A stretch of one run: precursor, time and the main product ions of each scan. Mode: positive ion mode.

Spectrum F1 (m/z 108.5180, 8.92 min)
87.0042 100
97.0096 78
96.0097 56
90.9486 46
106.0162 29
102.9585 18
86.9890 16
92.9473 11
94.0038 10
99.9470 9
98.0755 9
98.0128 9
57.9356 8
106.9702 8

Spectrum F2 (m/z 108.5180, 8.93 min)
87.0042 100
96.0096 55
97.0094 55
106.0148 42
72.9362 20
99.9504 16
90.9473 15
91.0548 13
93.9579 13
81.0361 10
106.9621 10
81.9402 10
88.0044 10
55.0419 7

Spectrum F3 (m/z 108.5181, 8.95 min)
87.0039 100
97.0100 37
96.0100 26
90.9488 24
106.0142 18
91.0572 11
74.9978 10
93.0200 9
57.9342 8
54.0334 8
86.0082 6
88.0040 6
55.9328 5
72.9357 5

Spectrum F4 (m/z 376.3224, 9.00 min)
149.0601 100
151.0767 86
376.3198 57
145.0685 31
131.0480 29
163.0784 27
103.0560 20
159.0800 19
137.0589 18
173.1380 14
177.0971 12
117.0690 10
123.0431 10
160.0388 9

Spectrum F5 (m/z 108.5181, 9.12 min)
87.0044 100
97.0091 45
99.9488 31
57.9358 27
96.0099 18
72.9364 15
106.0165 12
92.9487 11
101.0012 11
93.9555 10
70.0403 9
104.9585 9
106.9622 9
90.9473 7

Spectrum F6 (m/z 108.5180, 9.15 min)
87.0040 100
96.0097 27
99.9480 27
90.9470 23
97.0110 20
106.0148 18
57.9349 17
96.0696 14
97.0347 13
55.9338 13
93.9548 8
68.0528 7
72.9367 7
77.0002 7

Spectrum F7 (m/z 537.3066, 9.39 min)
537.3094 100
452.3759 3
364.0177 3
325.3170 2
515.0229 2
140.0771 2
258.0120 2
293.1473 2
119.0899 2
236.2402 2
303.2373 2
150.1391 2
185.0419 2
285.2280 2

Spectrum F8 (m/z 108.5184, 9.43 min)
87.0042 100
97.0098 52
106.0166 44
90.9482 39
96.0092 34
57.9336 16
82.0026 13
72.9367 10
88.0066 10
97.0294 10
102.9565 8
81.9380 7
86.0061 7
99.0139 7

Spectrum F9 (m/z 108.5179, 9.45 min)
87.0046 100
90.9480 64
81.9653 59
106.0138 52
97.0107 43
96.0094 31
86.0067 29
94.0095 26
106.0199 26
99.9470 24
74.9965 21
104.0177 21
105.0706 19
71.9290 15

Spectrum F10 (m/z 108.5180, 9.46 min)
87.0038 100
97.0109 77
96.0107 58
90.9470 38
88.0047 23
92.9502 22
84.9471 21
106.0139 19
72.9365 17
55.9346 17
99.9492 16
88.9540 15
93.0564 8
106.9648 8

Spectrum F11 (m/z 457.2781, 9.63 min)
457.2796 100
313.1572 2
400.1185 1
223.1279 1
378.3416 1
311.3032 1
140.0737 1
221.2323 1
326.9865 1
131.0846 1
269.0336 1
419.2516 1
148.0986 1
57.0682 1

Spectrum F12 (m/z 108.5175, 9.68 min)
87.0046 100
97.0107 69
72.9362 41
96.0093 41
90.9498 33
99.9487 26
106.0142 23
85.9496 21
57.9363 20
79.0541 16
81.9347 16
102.9606 14
77.0406 11
94.0109 11

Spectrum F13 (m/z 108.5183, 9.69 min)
87.0038 100
97.0091 98
96.0092 60
90.9476 40
72.9372 37
106.0166 32
57.9332 27
94.9942 21
74.9397 18
99.9466 16
79.0529 14
97.0325 12
88.0036 11
99.9524 11

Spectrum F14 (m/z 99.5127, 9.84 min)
58.0656 100
74.0959 97
79.0172 89
59.0610 80
56.9644 63
57.0433 49
88.0235 34
90.9483 34
57.9342 31
68.9524 31
87.0059 31
71.9519 29
96.9519 29

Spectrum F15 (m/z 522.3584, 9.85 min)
184.0735 100
104.1072 48
522.3587 22
86.0975 11
185.0757 8
125.0008 6
258.1197 4
265.2495 3
186.0745 3
236.1456 3
258.1075 3
87.1001 3
95.0863 3
505.3363 3

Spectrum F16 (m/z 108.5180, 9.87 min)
87.0049 100
97.0089 92
106.0150 71
96.0100 52
106.9662 31
90.9473 29
72.9366 23
55.9328 20
94.0158 17
67.0538 13
88.0056 13
56.9630 13
77.9970 12
88.9535 10

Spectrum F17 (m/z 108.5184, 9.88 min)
97.0097 100
87.0045 94
106.0147 61
96.0092 39
57.9373 35
99.9474 31
93.0078 28
89.9424 26
90.9488 24
72.9368 23
88.0077 21
86.0086 20
92.9870 20
78.9961 16

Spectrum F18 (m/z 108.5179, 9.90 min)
106.0152 100
87.0039 98
96.0101 78
97.0094 77
90.9483 41
99.9476 34
98.9544 27
59.9326 24
104.9359 23
102.9517 23
72.9371 22
92.9470 20
88.0014 17
98.0150 14

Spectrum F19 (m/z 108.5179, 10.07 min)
87.0043 100
97.0099 73
96.0091 71
59.9320 42
106.0167 33
57.9355 31
90.9467 30
72.9357 28
99.9472 27
88.0033 23
55.9352 20
56.9648 18
78.0002 9
99.0126 9

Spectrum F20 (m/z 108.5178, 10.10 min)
87.0046 100
106.0155 82
97.0100 49
96.0120 37
99.9484 33
90.9460 28
57.9348 26
72.9370 14
88.0043 13
106.9623 11
99.0158 9
86.0035 8
100.1292 8
79.0525 8

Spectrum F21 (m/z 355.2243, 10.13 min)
355.2198 100
90.0236 38
134.0972 37
173.0453 36
174.1263 34
194.1353 34
227.1702 34
93.0697 33
326.1700 31
79.0539 29
177.1682 27
215.1667 27
145.1027 27
353.2105 24

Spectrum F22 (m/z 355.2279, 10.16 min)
134.0966 100
315.2371 89
327.2422 86
121.0891 78
143.0897 78
91.0552 76
313.1917 76
145.0995 71
321.2076 67
213.1342 61
95.0864 59
131.0840 59
186.1290 59
206.1233 53

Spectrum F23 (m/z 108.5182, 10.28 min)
97.0099 100
96.0098 65
106.0155 53
106.0712 52
87.0033 39
72.9375 28
92.9517 26
90.9460 23
57.9334 15
99.9495 13
55.9324 12
68.9541 12
93.0207 10
101.9459 9

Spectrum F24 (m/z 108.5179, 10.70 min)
97.0095 100
87.0045 61
106.0150 48
86.0069 16
99.9472 16
94.9407 14
90.9459 13
96.0096 12
88.0511 11
57.9327 9
87.0653 9
93.9542 9
89.9405 6

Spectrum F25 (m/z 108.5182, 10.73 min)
97.0096 100
87.0039 91
106.0145 81
106.9665 34
101.9490 31
102.9541 21
90.9484 21
99.9525 21
105.0439 17
88.0034 13
92.9456 12
96.0092 12
71.9427 10
105.0155 10

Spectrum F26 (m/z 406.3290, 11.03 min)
406.3288 100
360.3239 64
361.3319 9
361.3521 2

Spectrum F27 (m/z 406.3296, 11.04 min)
406.3284 100
360.3226 58
361.3313 10
362.3402 1

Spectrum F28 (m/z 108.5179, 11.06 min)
87.0040 100
97.0104 76
106.0145 33
90.9457 32
65.0394 17
74.9967 9
84.9476 9
96.0074 9
67.0461 9
81.9353 9
89.9478 9
85.0071 8
97.0417 8
57.9336 7

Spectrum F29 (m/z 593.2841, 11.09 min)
593.2817 100
533.2728 11
533.2563 11
533.2422 7
534.2464 5
534.2745 4
566.2983 4
591.2618 4
462.2648 3
533.3711 3
505.2263 3
493.6512 3
531.2546 2
492.2553 2

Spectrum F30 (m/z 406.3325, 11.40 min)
406.3282 100
360.3205 85
361.3277 12
361.3536 11
198.1561 7
135.1143 7
93.0759 7
179.1085 6
109.0588 6
87.0425 5
360.2999 5
362.0526 5
361.9683 4
362.4166 4

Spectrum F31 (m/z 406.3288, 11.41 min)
406.3292 100
360.3279 53
361.3251 19
361.3446 12
111.0848 5
119.0175 5
191.1112 5
137.0610 4
197.1389 4
404.3591 4
149.0571 4
361.8637 4
372.2592 4
239.1581 3

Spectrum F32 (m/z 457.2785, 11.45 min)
457.2758 100
313.1675 5
320.2086 5
183.0814 4
135.1124 4
142.0421 4
453.7001 3
139.0298 3
201.1686 3
121.1025 3
157.1005 3
177.0525 3
195.1223 3
233.9324 3

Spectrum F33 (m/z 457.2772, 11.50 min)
457.2771 100
396.3565 6
181.1190 4
273.1433 4
184.8920 4
122.1043 3
455.3255 3
133.1025 3
287.2419 3
359.2115 3
135.0804 2
233.1114 2
415.2934 2
313.2150 2

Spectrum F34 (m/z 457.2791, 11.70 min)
457.2765 100
102.0630 3
104.0711 3
346.2946 3
161.1297 2
245.1294 2
107.0838 2
270.1264 2
287.2430 2
455.2263 2
221.2332 2
419.1588 2
184.8900 2
388.8539 2

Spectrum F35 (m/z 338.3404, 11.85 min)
338.3387 100
111.1169 48
95.0853 43
97.1012 39
83.0861 37
81.0700 36
321.3135 36
100.0755 35
85.1012 33
55.0546 32
97.0636 31
128.1070 31
149.1308 28
138.0782 27

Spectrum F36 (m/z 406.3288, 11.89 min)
406.3282 100
360.3245 50
361.3248 16
361.3454 11
318.0188 8
226.0994 8
404.2905 8
205.1285 6
317.1933 6
268.8614 5
152.1468 5
366.3884 5
195.1251 5
354.2238 5

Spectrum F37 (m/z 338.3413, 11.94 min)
338.3401 100
83.0845 70
114.0967 66
111.1183 54
149.1315 53
200.0859 38
121.1021 36
128.1055 34
97.1014 34
135.1181 33
95.0837 32
282.2899 32
57.0689 31
111.0833 31

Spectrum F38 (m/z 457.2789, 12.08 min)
457.2793 100
402.7695 5
187.0335 3
313.1591 3
179.0938 2
261.1260 2
285.1423 2
242.1392 1
455.3731 1
231.2046 1
455.2238 1
134.0865 1
437.9092 1
177.0849 1

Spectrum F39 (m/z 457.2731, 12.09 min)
457.2777 100
133.0843 5
367.9496 5
375.1774 4
334.3116 4
405.1989 4
190.1287 3
241.8291 3
128.0623 2
175.0320 2
409.8140 2
320.8752 2
392.2802 2
85.0613 2

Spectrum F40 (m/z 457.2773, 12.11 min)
279.7412 100
306.7932 31
111.0406 29
124.0788 28
275.1105 28
147.1188 18
313.1669 15
165.0868 14
308.7496 14
313.1261 14
109.0997 12
161.1351 12
215.9662 12
331.0902 12

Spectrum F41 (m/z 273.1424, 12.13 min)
180.0810 100
181.0879 54
167.0729 45
273.1387 36
106.0636 19
182.0899 9
168.0752 8
182.0832 7
258.1187 5
107.0749 5
154.0665 5
147.0581 4
218.0819 4
182.1003 4

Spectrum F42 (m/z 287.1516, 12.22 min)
180.0806 100
181.0880 65
182.0914 12
284.2993 8
209.1236 6
106.0902 5
153.0679 5
261.1361 5
139.1087 5
285.2163 5
136.1258 4
95.0905 4
121.0889 4
229.1976 4

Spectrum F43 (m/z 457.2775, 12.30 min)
457.2843 100
159.1210 9
439.2447 7
147.1153 7
455.3324 7
219.1717 5
140.1068 5
325.0594 5
231.1813 4
216.1576 4
427.3910 3
92.9844 2
165.0879 2
424.9984 2

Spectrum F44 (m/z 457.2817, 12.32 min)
457.2830 100
457.2764 98
149.0997 4
357.2445 4
176.1483 4
283.0459 4
75.0420 4
107.0170 4
243.2170 4
368.1294 3
313.1722 3
111.0788 3
274.1960 2
147.1268 2

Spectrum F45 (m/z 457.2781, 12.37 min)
313.1630 100
430.1060 95
370.2203 90
209.1346 80
320.2228 80
212.1613 60
379.2473 60
413.3298 60
87.0438 55
137.1340 45
264.7299 45
313.1803 45
455.2658 45

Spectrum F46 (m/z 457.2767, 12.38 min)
457.2808 100
313.1633 4
133.0899 3
205.1487 3
45.0328 3
83.0852 3
67.9915 2
257.1653 1
107.0849 1
232.1480 1
454.4473 1
113.0488 1
163.1312 1
227.1430 1

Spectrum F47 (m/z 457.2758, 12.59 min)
313.1568 100
244.8543 79
313.1701 64
283.0934 50
203.1720 46
352.1872 46
246.0993 39
274.1714 36
142.0855 32
360.2685 32

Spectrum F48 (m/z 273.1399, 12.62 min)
180.0804 100
181.0875 50
181.0940 46
167.0720 33
273.1361 33
106.0652 19
113.0534 16
271.1859 12
258.1193 9
192.0781 7
181.0752 7
187.1163 7
269.1084 5
168.0803 5

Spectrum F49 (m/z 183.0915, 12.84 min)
183.0902 100
115.0557 54
90.9469 17
171.0620 15
126.9668 13
98.9828 13
116.0597 12
128.0459 12
181.0829 12
177.9780 10
91.0558 10
116.0507 9
159.9750 9
166.0483 9

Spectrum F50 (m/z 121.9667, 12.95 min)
121.9659 100
53.0379 76
91.0509 76
98.9530 67
109.0618 50
102.0516 43
95.0891 40
62.9281 38
64.9331 36
67.0534 33
55.0542 31
105.0735 31
106.0742 31
93.0693 29

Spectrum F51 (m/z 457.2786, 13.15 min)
457.2754 100
252.8861 7
231.0820 6
423.7531 2
141.0715 2
247.7525 2
369.2344 2
96.9248 1
107.0101 1
290.1527 1
369.2058 1
409.0545 1
437.4198 1

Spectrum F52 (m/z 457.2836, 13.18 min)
457.2783 100
313.1591 3
402.0731 2
313.1717 2
337.1791 2
322.8246 1
356.1978 1
197.8522 1
188.1706 1
266.3108 1
268.9637 1
295.1559 1

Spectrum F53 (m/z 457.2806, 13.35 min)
457.2789 100
313.1794 4
343.8310 4
413.2596 4
314.0435 2
313.1580 2
132.1015 2
227.8592 1
369.1244 1
397.3285 1
428.1969 1

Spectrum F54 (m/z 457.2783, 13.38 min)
457.2795 100
455.2574 6
313.1613 4
420.0009 3
222.8410 2
455.2092 2
414.3725 2
369.2310 2
299.2669 1
45.0346 1
441.8800 1

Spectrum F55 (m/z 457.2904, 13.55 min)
313.1644 100
314.1589 92
288.6948 80
432.0612 80
455.2760 48
369.2360 40
428.7674 40
107.0548 36
143.1447 36
212.8195 36
369.0731 36
398.3838 36
435.3210 32
440.0603 32

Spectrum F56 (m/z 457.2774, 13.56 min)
457.2807 100
89.0660 10
313.1685 7
298.8638 2
215.1053 2
312.9665 2
87.9007 1
434.7513 1
437.9880 1

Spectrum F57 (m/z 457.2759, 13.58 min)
457.2790 100
146.1222 2
453.9587 2
174.0821 1
48.0697 1
106.9395 1
173.1772 1
281.1952 1
313.1609 1
396.3747 1
422.4824 1

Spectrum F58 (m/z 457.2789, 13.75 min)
457.2777 100
434.0015 5
164.0115 3
154.9690 3
313.1581 2
76.1103 1
133.0859 1
349.4159 1
452.5282 1

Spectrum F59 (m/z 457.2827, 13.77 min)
457.2773 100
313.1697 4
369.2330 3
394.4167 3
411.2004 3
413.1743 3
90.0635 2
291.0572 1
310.0338 1
418.1953 1

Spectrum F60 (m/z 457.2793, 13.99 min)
297.3226 100
313.1609 77
241.1765 55
453.2232 55
89.0598 45
343.8829 41
359.9527 41
392.3406 41
401.0862 41

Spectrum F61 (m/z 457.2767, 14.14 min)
457.2747 100
313.1642 5
144.9930 5
327.8015 3
362.1735 2
116.9951 2
202.9716 2
209.9937 2
229.8970 2
275.9444 2
315.9982 2

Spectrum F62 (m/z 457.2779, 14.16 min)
457.2833 100
454.9635 4
157.2038 2
454.7717 2
293.0613 2

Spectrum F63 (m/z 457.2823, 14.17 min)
457.2875 100
244.0936 6
89.0583 5
314.1740 3
369.2281 2
106.8778 2
153.1033 2
333.2017 2
430.7247 2
420.2428 1
441.1214 1

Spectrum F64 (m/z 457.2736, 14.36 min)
457.2780 100
364.0229 5
157.0777 3
394.3037 3
450.1101 2
217.0044 2
313.1774 2
88.0744 2
439.4052 2
421.4247 2
422.9601 2
432.3227 2
440.7983 2
449.0235 2

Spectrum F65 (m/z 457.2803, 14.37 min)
457.2809 100
455.2632 11
89.0570 3
431.2759 3
195.0745 3
387.0987 3
287.9907 2

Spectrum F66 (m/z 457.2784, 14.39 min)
457.2813 100
345.3864 5
455.1718 4
455.3160 4
301.1508 3
239.0504 2
314.1618 2

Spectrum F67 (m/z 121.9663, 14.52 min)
121.9653 100
105.0732 51
94.0668 39
95.0434 39
91.0539 37
98.9476 37
62.9297 35
108.0574 31
107.0466 29
95.0699 24
91.1145 22
55.0553 20
79.0533 20
81.0336 20

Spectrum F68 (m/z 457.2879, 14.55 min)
457.2918 100
429.3676 13
399.8010 9
381.0418 7
90.9752 6
80.9659 5
132.9863 5
199.0641 5
314.1618 5
250.8107 3
267.1902 3
286.9819 3
46.0421 3

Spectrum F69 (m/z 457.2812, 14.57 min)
457.2824 100
315.1781 10
95.0868 2
227.0178 2
409.0117 2
140.9873 2
215.2540 2
230.9073 2
386.2202 2
384.4298 1
399.2930 1
403.2522 1
408.0011 1
410.0490 1

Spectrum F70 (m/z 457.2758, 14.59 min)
457.2760 100
313.1700 5
439.5122 3
313.1598 3
352.4199 3
89.0591 2
132.9918 2

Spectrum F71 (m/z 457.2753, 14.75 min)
313.1713 100
313.1581 29
455.4400 22
424.1685 14
111.0828 11
182.9019 11

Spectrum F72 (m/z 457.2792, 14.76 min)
457.2759 100
311.9723 8
312.8867 5
58.0711 5
213.9797 4
327.6571 4
89.0584 3
312.9066 3
365.9314 3
213.9260 2
313.1513 2
441.4644 2
446.2269 2
455.6511 2

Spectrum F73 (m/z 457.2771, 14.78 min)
457.2777 100
313.1865 8
163.9702 5
90.0634 3
164.1350 3
98.8921 3
145.1199 3

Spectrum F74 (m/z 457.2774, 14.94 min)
457.2766 100
371.2206 5
313.1825 4
327.1613 3
369.2090 3
313.1617 3
415.4854 3
370.2201 2
270.9292 2
396.9938 2
416.8224 2
454.9125 2
418.7895 1
423.8259 1

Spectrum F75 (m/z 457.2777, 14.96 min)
457.2741 100
313.1910 15
412.1831 6
113.0188 4
313.1581 3

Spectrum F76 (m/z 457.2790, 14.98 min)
457.2805 100
207.0382 8
93.9846 5
174.1030 5
146.1241 4
199.0212 4
137.0568 3
343.1381 3
412.1115 3
444.9644 3

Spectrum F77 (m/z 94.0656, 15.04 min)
94.0657 100
53.0383 35
44.9136 2

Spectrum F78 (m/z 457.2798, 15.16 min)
457.2764 100
163.1402 11
89.0645 6
313.1526 6
313.1695 5
244.2729 2
265.2552 2
128.1451 2
310.8538 2
319.8835 2

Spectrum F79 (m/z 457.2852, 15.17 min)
457.2806 100
455.0942 5
313.1873 3
219.0372 3
89.0598 2
139.1109 2
214.8603 2
242.8666 2
360.4354 2

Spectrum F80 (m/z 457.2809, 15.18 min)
457.2863 100
185.1250 8
385.1461 3
200.0656 2
212.2085 2
260.8946 2
436.3305 2

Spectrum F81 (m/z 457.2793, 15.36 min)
457.2776 100
89.0642 10
151.1480 4
103.9060 2
278.8073 2
322.1308 2
337.7101 2

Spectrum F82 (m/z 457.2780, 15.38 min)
457.2767 100
313.1749 10
186.9434 5
341.0650 4
334.7251 3
295.2013 3
313.1609 3
89.0607 2
351.8132 2
110.8844 2
163.9431 2
289.9094 2

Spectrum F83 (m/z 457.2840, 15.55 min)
457.2897 100
107.0858 12
313.1665 7
89.0629 6
411.2816 4
412.6854 3
447.0365 3
449.7557 3

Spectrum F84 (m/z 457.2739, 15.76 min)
457.2757 100
441.7937 11
145.0820 8
89.0600 7
313.1634 7
406.0558 6
319.2077 4
65.0445 2
340.1175 2
393.1821 2

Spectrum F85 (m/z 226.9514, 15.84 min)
90.9763 100
150.9645 24
93.0956 15
109.1035 13
225.1417 12
117.9824 9
95.0852 8
114.9622 7
175.1062 6
164.9720 6
91.0508 5
118.9689 5
127.9790 5
158.9576 5

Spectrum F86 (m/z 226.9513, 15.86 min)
90.9758 100
169.1053 19
148.9605 17
116.9710 16
150.9791 15
132.9689 12
137.9909 12
55.0525 11
131.9978 10
133.9690 10
225.1371 9
180.9768 8
74.9387 7
111.1151 7

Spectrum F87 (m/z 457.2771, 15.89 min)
457.2780 100
90.9781 8
198.0194 4
229.0454 3
313.1648 2
69.9104 2
322.9600 2
323.0447 2
101.0706 2
313.1761 2
255.9331 2
342.0295 2
309.8952 2
315.7205 2

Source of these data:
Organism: Dictyotales
Instrument: UHPLC-ESI-MS qTof
Preparation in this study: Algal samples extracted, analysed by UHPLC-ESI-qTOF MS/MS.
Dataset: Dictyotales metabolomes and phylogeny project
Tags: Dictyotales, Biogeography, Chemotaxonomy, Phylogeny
